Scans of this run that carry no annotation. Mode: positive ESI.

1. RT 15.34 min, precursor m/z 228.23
**very strong, > 50 %** 211.190,193.160
**strong, 20–50 %** 210.238,175.135
**medium, 5–20 %** 192.233,170.178
**weak, ≤ 5 %** 182.232,169.212,155.110,152.190,147.181,137.176,135.151,133.140,122.078

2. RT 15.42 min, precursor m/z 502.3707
**very strong, > 50 %** 485.373
**strong, 20–50 %** 361.305
**medium, 5–20 %** 484.519,373.186
**weak, ≤ 5 %** 486.003,359.252,209.150

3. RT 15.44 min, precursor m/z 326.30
**very strong, > 50 %** 309.279,308.273,298.313,183.056
**medium, 5–20 %** 299.373,291.257,270.260,268.292,205.192
**weak, ≤ 5 %** 294.334,290.290,273.323,267.150,266.293,256.274,253.256,251.088,109.140

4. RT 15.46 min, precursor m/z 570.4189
**very strong, > 50 %** 553.413
**medium, 5–20 %** 561.969,552.407,227.196
**weak, ≤ 5 %** 570.425,554.364,535.440,525.493,512.349,510.327,509.318,507.540,371.236,359.274,255.262,184.059

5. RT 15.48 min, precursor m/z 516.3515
**very strong, > 50 %** 499.367,471.305,359.204
**medium, 5–20 %** 498.358,457.382,404.327,377.336,373.184,277.315
**weak, ≤ 5 %** 507.567,482.339,481.326,472.453,453.340,405.363,387.151,177.099,165.108

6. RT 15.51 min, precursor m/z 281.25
**very strong, > 50 %** 263.232
**strong, 20–50 %** 245.233,207.121
**medium, 5–20 %** 264.266,225.139,223.219,221.121,206.108,205.133,179.138,165.189,151.136,137.128,123.098,109.121
**weak, ≤ 5 %** 197.112,155.139,141.152

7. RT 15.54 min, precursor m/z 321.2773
**very strong, > 50 %** 303.292
**medium, 5–20 %** 304.314,285.330,265.294,263.286,261.247,237.293,235.251,209.167,193.170,179.136,163.188,151.152,137.138,123.107
**weak, ≤ 5 %** 277.227,233.231,219.248

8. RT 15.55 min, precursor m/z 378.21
**very strong, > 50 %** 304.231
**medium, 5–20 %** 360.333,360.296,360.249,341.301,319.701,303.226,277.928,234.153,205.980,164.817,123.117

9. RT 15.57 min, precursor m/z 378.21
**very strong, > 50 %** 360.304
**strong, 20–50 %** 361.246,333.206,304.266,228.277
**medium, 5–20 %** 346.296,343.193,342.209,336.302,332.269,318.247,308.310,248.154,227.243,123.100,115.074,113.071,99.075

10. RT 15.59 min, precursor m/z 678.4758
**very strong, > 50 %** 291.231,247.205,133.085
**strong, 20–50 %** 165.091,147.080,121.064
**medium, 5–20 %** 184.073,177.112,163.111,149.096,135.080,131.070
**weak, ≤ 5 %** 273.220,209.116,193.121,191.106,119.049,103.039

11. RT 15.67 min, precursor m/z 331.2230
**very strong, > 50 %** 261.109
**strong, 20–50 %** 313.227
**medium, 5–20 %** 303.245,247.243,149.051
**weak, ≤ 5 %** 312.333,287.239,279.139,275.234,271.297,262.086,233.126,229.177,219.043,209.210,205.158,203.222,191.248

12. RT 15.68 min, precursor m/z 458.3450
**very strong, > 50 %** 315.179,165.091,133.086,121.064
**strong, 20–50 %** 291.231,247.205,209.117,103.039
**medium, 5–20 %** 441.319,277.217,271.152,227.127,177.112,149.095,147.080
**weak, ≤ 5 %** 233.190,191.105,163.111

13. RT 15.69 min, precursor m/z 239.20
**very strong, > 50 %** 239.200
**strong, 20–50 %** 221.189,193.194
**medium, 5–20 %** 203.179,183.137,165.163,165.127,155.106,151.111,141.091,137.132,137.096,127.075,123.116,123.080,113.059,109.101,95.085

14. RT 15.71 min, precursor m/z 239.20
**very strong, > 50 %** 221.203,193.217
**medium, 5–20 %** 203.218,183.176,169.130,165.179,155.146,137.156,123.146,109.123
**weak, ≤ 5 %** 197.246,181.220,151.155,141.172,133.147,127.091,125.124,113.146

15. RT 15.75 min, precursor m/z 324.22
**very strong, > 50 %** 307.294,279.144
**strong, 20–50 %** 306.306
**medium, 5–20 %** 296.305,289.295,288.235,282.276,264.283
**weak, ≤ 5 %** 305.189,287.347,268.311,266.260,265.241,254.280,240.228,184.205,166.146,137.155

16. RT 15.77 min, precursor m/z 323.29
**very strong, > 50 %** 305.243
**medium, 5–20 %** 306.213,287.239,267.169,263.199,249.199,221.148,191.162,179.225,123.094,109.087
**weak, ≤ 5 %** 277.335,239.155,177.179,165.179,163.202,151.174,149.124

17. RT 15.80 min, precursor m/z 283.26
**very strong, > 50 %** 265.207
**strong, 20–50 %** 247.199
**medium, 5–20 %** 227.091,177.122,165.126,163.195,151.121,141.144,137.151,123.060,109.127,99.085
**weak, ≤ 5 %** 239.199,237.210,225.101,223.136,205.197,181.127

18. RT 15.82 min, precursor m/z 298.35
**very strong, > 50 %** 281.278,280.283
**strong, 20–50 %** 270.300,263.242
**medium, 5–20 %** 262.323
**weak, ≤ 5 %** 264.105,256.315,253.287,245.198,242.220,240.299,237.297,200.223,197.242,165.171,151.200,137.151,123.153

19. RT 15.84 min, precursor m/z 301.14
**very strong, > 50 %** 283.175,217.147
**strong, 20–50 %** 245.214,201.103,189.097,149.053,135.055
**medium, 5–20 %** 273.201,243.179,241.241,231.218,227.065,203.130,179.169,175.212,163.130,161.135,151.144

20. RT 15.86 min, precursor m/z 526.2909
**very strong, > 50 %** 385.331
**strong, 20–50 %** 517.983,509.415,508.351
**medium, 5–20 %** 255.239
**weak, ≤ 5 %** 518.954,496.209,491.476,490.703,483.212,481.488,468.428,463.389,386.011,327.314,227.246

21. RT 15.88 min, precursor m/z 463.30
**very strong, > 50 %** 463.305,445.358,405.229
**strong, 20–50 %** 255.117
**medium, 5–20 %** 454.894,454.196,446.297,444.722,427.328,418.341,417.338,403.346,387.178,376.338,375.252,370.863,361.212,209.173

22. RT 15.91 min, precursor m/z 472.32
**very strong, > 50 %** 455.340,427.319,315.182
**medium, 5–20 %** 454.356,428.367,343.164
**weak, ≤ 5 %** 456.244,437.289,436.388,426.281,417.292,409.375,391.415,360.225,329.241,321.274,316.211,165.197

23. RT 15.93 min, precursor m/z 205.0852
**very strong, > 50 %** 149.054,135.114
**medium, 5–20 %** 188.117,163.178
**weak, ≤ 5 %** 187.188,162.014,161.187,147.178,109.094,107.095

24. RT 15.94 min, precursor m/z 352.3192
**very strong, > 50 %** 335.293
**strong, 20–50 %** 352.322,123.116,109.101,95.085
**medium, 5–20 %** 317.283,251.200,195.174,161.132,151.148,142.159,141.127,137.132,135.116,127.111,121.101,97.101
**weak, ≤ 5 %** 179.143

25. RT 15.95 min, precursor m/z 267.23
**very strong, > 50 %** 267.231
**strong, 20–50 %** 249.221,183.137,137.132
**medium, 5–20 %** 231.210,221.226,179.143,165.163,165.127,155.106,151.148,141.091,123.116,113.059,111.116,109.101,95.085
**weak, ≤ 5 %** 98.984

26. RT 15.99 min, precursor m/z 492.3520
**very strong, > 50 %** 405.226
**medium, 5–20 %** 483.948,475.335,474.326,392.725,380.293,379.329
**weak, ≤ 5 %** 456.385,447.427,434.464,429.432,418.493,405.913,393.386,364.334,362.246,353.319,138.107

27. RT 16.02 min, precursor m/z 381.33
**very strong, > 50 %** 363.342
**medium, 5–20 %** 345.320,151.158
**weak, ≤ 5 %** 364.287,335.328,325.238,321.272,317.386,307.316,293.279,259.260,253.267,239.290,221.175,197.187,193.197,165.149,137.078

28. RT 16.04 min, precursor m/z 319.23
**very strong, > 50 %** 301.218
**strong, 20–50 %** 197.115
**medium, 5–20 %** 273.250,263.183,217.111,191.121,179.103,151.179,149.067,137.083
**weak, ≤ 5 %** 302.190,283.275,261.162,235.202,193.201,165.201,135.066,133.019

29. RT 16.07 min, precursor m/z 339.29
**very strong, > 50 %** 321.303,283.163
**medium, 5–20 %** 322.291,303.299,293.324
**weak, ≤ 5 %** 281.257,279.162,275.305,265.285,251.084,217.186,197.227,191.219,179.205,149.120,137.166,123.090,109.056

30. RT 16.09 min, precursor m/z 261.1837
**very strong, > 50 %** 243.241,191.133,177.106
**strong, 20–50 %** 205.169,163.180,135.094
**medium, 5–20 %** 244.222,233.240,219.165,217.245,203.240,189.153,175.206,173.120,165.145,151.185,109.100
**weak, ≤ 5 %** 192.152

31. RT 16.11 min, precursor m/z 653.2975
**very strong, > 50 %** 597.295
**medium, 5–20 %** 635.389,598.317,579.292,541.219
**weak, ≤ 5 %** 636.479,607.412,595.434,569.490,546.959,542.211,523.315,500.369,369.245

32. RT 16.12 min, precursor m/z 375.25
**very strong, > 50 %** 375.250,291.193
**medium, 5–20 %** 318.180,315.228,274.167
**weak, ≤ 5 %** 332.232,317.223,317.171,292.177,259.143,255.231,245.151,233.150,208.120,207.136,149.059,123.117,109.101

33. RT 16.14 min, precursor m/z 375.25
**very strong, > 50 %** 291.220,274.209
**strong, 20–50 %** 358.345,357.299,317.291,293.291,259.114
**medium, 5–20 %** 347.259,339.302,329.260,319.248,318.232,315.328,302.246,301.332,292.220,275.203,253.211

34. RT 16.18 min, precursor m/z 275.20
**very strong, > 50 %** 257.196,191.125
**strong, 20–50 %** 219.126,205.217,149.064
**medium, 5–20 %** 233.237,217.162,203.178,201.179,187.156,177.211,163.204,153.194,151.110,137.150,135.137,107.030,89.107

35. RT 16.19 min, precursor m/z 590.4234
**very strong, > 50 %** 291.231,247.205,133.086
**strong, 20–50 %** 177.112,165.091,121.064
**medium, 5–20 %** 447.258,335.257,273.221,209.117,191.106,149.096,147.080,131.070
**weak, ≤ 5 %** 573.397,221.138,193.122,163.111

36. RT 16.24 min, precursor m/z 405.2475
**very strong, > 50 %** 375.270,303.180
**strong, 20–50 %** 387.289
**medium, 5–20 %** 388.199
**weak, ≤ 5 %** 373.386,369.343,363.311,359.298,349.303,345.237,333.313,331.234,321.288,307.307,251.215,233.213,149.152,123.149

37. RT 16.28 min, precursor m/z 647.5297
**very strong, > 50 %** 535.404,508.475
**strong, 20–50 %** 600.653
**medium, 5–20 %** 629.594,547.718,536.410,526.606,509.453
**weak, ≤ 5 %** 639.120,630.646,601.653,589.353,563.564,546.701,517.514,460.440,396.318,140.172

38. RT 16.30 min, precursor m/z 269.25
**very strong, > 50 %** 251.201,233.239
**medium, 5–20 %** 209.161,177.112,165.153,163.136,127.149,123.105,111.111,109.070,95.085
**weak, ≤ 5 %** 237.246,223.146,213.122,211.228,191.204,167.188,155.096

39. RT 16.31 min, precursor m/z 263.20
**very strong, > 50 %** 263.200
**medium, 5–20 %** 179.106,175.111,165.091,151.075,135.080,123.116
**weak, ≤ 5 %** 245.226,245.190,189.127,163.111,161.096,149.096,149.059,147.080,109.101,97.100,95.085

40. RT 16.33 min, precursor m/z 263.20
**very strong, > 50 %** 245.208
**strong, 20–50 %** 175.127
**medium, 5–20 %** 205.194,193.149,191.224,189.214,177.215,163.176,161.187,151.145,149.122,135.027,123.080
**weak, ≤ 5 %** 219.158,217.259,141.149,125.044,97.134

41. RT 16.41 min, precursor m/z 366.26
**very strong, > 50 %** 348.327
**strong, 20–50 %** 349.342,297.098
**medium, 5–20 %** 339.255,334.401,331.366,330.329,311.311,308.321,245.199,149.171
**weak, ≤ 5 %** 338.359,320.237,309.369,306.367,254.090,177.187,151.184

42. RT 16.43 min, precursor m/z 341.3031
**very strong, > 50 %** 219.097
**strong, 20–50 %** 323.195
**medium, 5–20 %** 324.383,313.385,285.151,201.198,151.103,135.083
**weak, ≤ 5 %** 305.363,295.334,281.254,271.224,268.236,267.158,208.984,191.184,175.190,163.184

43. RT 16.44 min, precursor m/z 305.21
**very strong, > 50 %** 305.210,183.138,123.116
**strong, 20–50 %** 287.200,149.059,127.075
**medium, 5–20 %** 287.273,287.239,212.236,165.127,137.132,135.080,121.101,113.059,109.101,99.044,95.085,91.054

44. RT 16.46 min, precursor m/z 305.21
**very strong, > 50 %** 287.225,183.125
**strong, 20–50 %** 165.181,123.089
**medium, 5–20 %** 269.255,249.129,247.162,245.309,235.146,231.233,221.216,219.224,203.133,179.198,163.125,151.137,149.166,127.122

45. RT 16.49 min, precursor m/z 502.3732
**very strong, > 50 %** 485.364
**medium, 5–20 %** 484.349,373.155,361.273
**weak, ≤ 5 %** 359.292,235.127,209.185

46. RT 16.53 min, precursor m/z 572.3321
**very strong, > 50 %** 184.050
**medium, 5–20 %** 560.726,555.341,554.450
**weak, ≤ 5 %** 564.503,563.700,553.482,537.439,527.428,514.535,513.395,512.415,511.323,509.518,508.777,460.446,387.373,372.249

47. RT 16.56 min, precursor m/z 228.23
**very strong, > 50 %** 211.248,193.110
**strong, 20–50 %** 210.245,175.200
**medium, 5–20 %** 192.231,170.190,166.213
**weak, ≤ 5 %** 182.214,171.094,169.018,164.993,155.090,134.080,129.118,126.132,121.135,111.093,70.914

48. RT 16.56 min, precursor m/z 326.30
**very strong, > 50 %** 326.305,298.309
**medium, 5–20 %** 284.294
**weak, ≤ 5 %** 308.292,291.268,123.116,109.101,97.101,95.085

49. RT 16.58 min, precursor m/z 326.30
**very strong, > 50 %** 298.343
**strong, 20–50 %** 309.337,308.278,183.077
**medium, 5–20 %** 291.364,284.340,256.221
**weak, ≤ 5 %** 299.355,294.287,290.294,281.335,280.352,270.258,268.279,267.261,266.203,251.053,228.238

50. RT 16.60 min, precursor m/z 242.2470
**very strong, > 50 %** 224.241
**strong, 20–50 %** 225.164,207.226
**medium, 5–20 %** 206.253,201.237,189.193,186.139,183.153
**weak, ≤ 5 %** 214.171,210.254,198.198,192.210,187.086,155.169,144.054,130.127,74.100,69.065

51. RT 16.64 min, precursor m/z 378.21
**very strong, > 50 %** 360.344,228.249
**strong, 20–50 %** 361.306,227.208
**medium, 5–20 %** 350.364,346.326,343.235,333.306,332.397,318.392,305.311,294.262,266.184,248.244,193.161,123.133,101.084,99.114

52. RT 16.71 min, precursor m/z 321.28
**very strong, > 50 %** 303.263
**strong, 20–50 %** 209.173
**medium, 5–20 %** 304.176,285.229,279.311,275.249,265.198,263.241,219.218,195.227,193.190,181.221,165.190,163.105,151.132,149.120,137.162,123.150

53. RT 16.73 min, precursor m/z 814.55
**very strong, > 50 %** 797.479
**strong, 20–50 %** 255.203
**medium, 5–20 %** 629.554
**weak, ≤ 5 %** 806.181,805.559,798.560,796.141,784.457,779.561,754.637,543.424,515.397,440.033,340.003

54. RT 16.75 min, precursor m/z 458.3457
**very strong, > 50 %** 315.179,165.091,133.086,121.064
**strong, 20–50 %** 291.231,247.205,209.117,103.038
**medium, 5–20 %** 441.318,277.216,271.153,227.128,177.112,147.080
**weak, ≤ 5 %** 335.258,233.190,191.106,149.096

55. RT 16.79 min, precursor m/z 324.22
**very strong, > 50 %** 307.289
**strong, 20–50 %** 315.382,306.312,279.119,263.880
**medium, 5–20 %** 289.259
**weak, ≤ 5 %** 292.281,288.249,282.325,280.284,271.237,268.231,266.305,265.313,212.139,198.187,184.233,123.124

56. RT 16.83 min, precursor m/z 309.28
**very strong, > 50 %** 291.235
**strong, 20–50 %** 273.232,251.231
**medium, 5–20 %** 292.219,277.301,267.302,263.306,253.181,197.207,189.232,177.138,165.141,163.129,151.187,149.038,137.093,123.093,109.110

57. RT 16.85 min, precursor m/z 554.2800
**very strong, > 50 %** 413.267,255.231,227.200
**medium, 5–20 %** 354.301,133.085
**weak, ≤ 5 %** 511.238,220.191,199.134,177.112,171.136,133.101,121.101,109.101,107.085,103.038,95.085,91.053

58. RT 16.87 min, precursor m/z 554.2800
**very strong, > 50 %** 537.415,413.258
**medium, 5–20 %** 536.416,509.363,255.233,227.256
**weak, ≤ 5 %** 545.930,519.494,512.375,511.333,508.360,496.353,491.534,480.265,470.382,449.543,424.409,313.135

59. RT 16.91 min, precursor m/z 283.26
**very strong, > 50 %** 265.291,247.288
**medium, 5–20 %** 191.186,177.204,165.209,163.161,151.139,141.161,137.125,123.107,109.141,99.099
**weak, ≤ 5 %** 266.326,239.297,207.224,205.202,181.186,113.146

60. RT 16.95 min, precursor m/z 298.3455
**very strong, > 50 %** 281.289,280.345
**strong, 20–50 %** 270.336,263.280
**medium, 5–20 %** 253.313
**weak, ≤ 5 %** 243.160,242.277,240.278,239.246,235.282,196.186,195.174,192.222,163.208,150.198,137.128,135.176,110.123

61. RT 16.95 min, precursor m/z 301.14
**very strong, > 50 %** 301.140
**strong, 20–50 %** 217.122
**medium, 5–20 %** 282.315,189.090,149.059,140.143
**weak, ≤ 5 %** 283.318,283.205,263.732,259.205,259.169,245.153,243.173,231.138,188.083,179.142,137.132,135.080

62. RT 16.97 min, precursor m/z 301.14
**very strong, > 50 %** 283.238,217.132
**strong, 20–50 %** 245.239,149.037
**medium, 5–20 %** 284.255,273.295,259.244,255.254,243.167,241.278,240.291,231.237,227.172,203.182,189.183,179.175,175.208,140.104

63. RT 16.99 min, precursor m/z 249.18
**very strong, > 50 %** 231.198
**strong, 20–50 %** 193.231,165.126,151.144,149.161,123.120
**medium, 5–20 %** 221.218,207.186,203.168,191.184,189.225,163.176,161.201,137.057,135.104,125.165,111.135
**weak, ≤ 5 %** 139.151

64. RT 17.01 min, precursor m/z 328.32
**very strong, > 50 %** 311.219,310.329
**medium, 5–20 %** 293.324,252.966,250.977,170.169,169.145
**weak, ≤ 5 %** 283.193,282.231,272.335,271.182,268.303,265.259,255.217,215.258,171.157,140.133,123.137

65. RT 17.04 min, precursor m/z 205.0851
**very strong, > 50 %** 149.030
**strong, 20–50 %** 135.168
**medium, 5–20 %** 187.127,177.230,163.208,121.159
**weak, ≤ 5 %** 188.076,169.029,159.151,147.156,131.074,123.160,81.097

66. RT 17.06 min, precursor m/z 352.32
**very strong, > 50 %** 335.293
**strong, 20–50 %** 352.321,317.283,109.101,95.085
**medium, 5–20 %** 307.299,299.273,161.132,151.148,149.132,142.159,141.127,137.132,135.117,123.116,121.101,97.101
**weak, ≤ 5 %** 289.288

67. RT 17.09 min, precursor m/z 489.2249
**very strong, > 50 %** 471.410,383.129,369.184,293.145
**strong, 20–50 %** 472.342,433.183,265.190,233.219,229.159,119.050,105.080
**medium, 5–20 %** 480.874,443.422,351.344,247.130,209.209,207.165,157.093

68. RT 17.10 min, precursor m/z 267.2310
**very strong, > 50 %** 267.231,249.221,137.132,123.116,109.101,95.085
**strong, 20–50 %** 183.137,179.143,165.127,151.148,113.059,97.101
**medium, 5–20 %** 231.210,165.163,137.096,123.080,121.101,111.116

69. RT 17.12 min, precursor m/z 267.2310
**very strong, > 50 %** 249.236
**medium, 5–20 %** 231.248,221.174,211.199,209.129,197.250,183.140,179.153,169.169,165.111,137.143,123.165,109.104
**weak, ≤ 5 %** 193.139,155.144,111.147,95.127,83.106

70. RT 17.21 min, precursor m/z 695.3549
**very strong, > 50 %** 687.117,686.475,678.584,677.738
**strong, 20–50 %** 663.407,637.492,635.587,575.442
**medium, 5–20 %** 649.485,639.395,632.614,621.384,619.694,597.493,593.391,563.428,505.507,479.288

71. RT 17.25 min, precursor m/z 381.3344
**very strong, > 50 %** 363.334
**medium, 5–20 %** 381.339,345.322,335.350,151.152
**weak, ≤ 5 %** 364.311,325.180,323.385,321.341,317.335,307.346,259.270,239.214,221.169,193.218,179.214,165.165,125.112

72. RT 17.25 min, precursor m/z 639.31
**very strong, > 50 %** 583.248
**strong, 20–50 %** 639.314,611.324,582.244,527.186,369.182
**medium, 5–20 %** 526.182,433.153,395.091,394.089,181.026
**weak, ≤ 5 %** 555.262,471.123,393.085,377.090,337.023,313.119,151.015

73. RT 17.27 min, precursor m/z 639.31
**very strong, > 50 %** 583.251
**strong, 20–50 %** 611.342,582.387
**weak, ≤ 5 %** 622.411,621.318,583.872,581.195,527.321,433.148,369.170

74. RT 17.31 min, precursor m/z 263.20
**very strong, > 50 %** 263.200
**medium, 5–20 %** 179.106,175.111,165.091,151.075,135.080
**weak, ≤ 5 %** 245.226,245.189,193.122,189.127,163.111,161.096,149.096,147.080,123.116,109.101,97.101,95.085

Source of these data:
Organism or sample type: Homo sapiens
Mass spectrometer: LTQ Orbitrap Velos
Material: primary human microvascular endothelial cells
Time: 24 h
Treatment: icMERS-CoV infection
Extract: MPLEx chloroform phase (lipids)
Method: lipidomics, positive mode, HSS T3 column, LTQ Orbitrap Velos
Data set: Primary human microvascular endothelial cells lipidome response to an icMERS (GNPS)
